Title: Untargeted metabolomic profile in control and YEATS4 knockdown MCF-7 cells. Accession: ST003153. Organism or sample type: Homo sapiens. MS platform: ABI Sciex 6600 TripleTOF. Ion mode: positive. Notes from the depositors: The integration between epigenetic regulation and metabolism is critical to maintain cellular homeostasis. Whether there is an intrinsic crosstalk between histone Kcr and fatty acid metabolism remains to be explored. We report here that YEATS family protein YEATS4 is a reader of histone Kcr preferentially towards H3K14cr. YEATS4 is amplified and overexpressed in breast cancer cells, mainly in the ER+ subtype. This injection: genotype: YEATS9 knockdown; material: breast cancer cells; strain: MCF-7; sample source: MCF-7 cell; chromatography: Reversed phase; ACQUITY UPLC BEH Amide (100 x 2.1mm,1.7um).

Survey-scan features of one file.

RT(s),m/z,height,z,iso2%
20,667.092,3.6e3,-,-
20,666.087,3.3e3,-,-
20,652.104,2.2e3,1,-
22,473.975,4.1e3,-,-
25,205.112,1.1e4,-,-
25,432.156,8.0e3,-,-
25,622.434,4.2e3,-,-
25,74.069,3.0e3,-,-
26,251.021,1.3e4,-,-
26,380.388,1.2e4,-,-
26,265.038,1.1e4,-,-
26,216.007,1.0e4,-,-
26,224.005,3.6e3,-,-
26,225.214,2.3e3,-,-
26,88.086,1.8e3,-,-
26,317.192,1.6e3,-,-
26,119.049,1.5e3,-,-
26,367.385,1.1e4,1,-
26,424.421,9.6e3,-,-
26,335.233,4.7e3,-,-
26,474.020,2.3e3,-,-
26,84.054,2.1e3,-,-
26,241.034,1.7e3,-,-
26,124.102,1.5e3,-,-
26,329.049,1.5e3,1,-
27,123.070,1.3e4,-,-
27,369.128,1.1e4,-,-
27,536.238,7.1e3,-,-
27,310.242,2.8e3,1,-
27,208.197,2.1e3,1,-
27,538.236,2.0e3,1,18
27,247.125,1.6e3,-,-
27,111.068,1.5e3,-,-
27,327.052,1.5e3,-,-
27,419.372,1.4e3,-,-
28,468.453,1.1e4,-,-
28,610.266,3.7e3,1,48
29,249.013,6.0e3,-,-
29,648.551,2.4e3,-,-
31,383.345,4.6e3,1,-
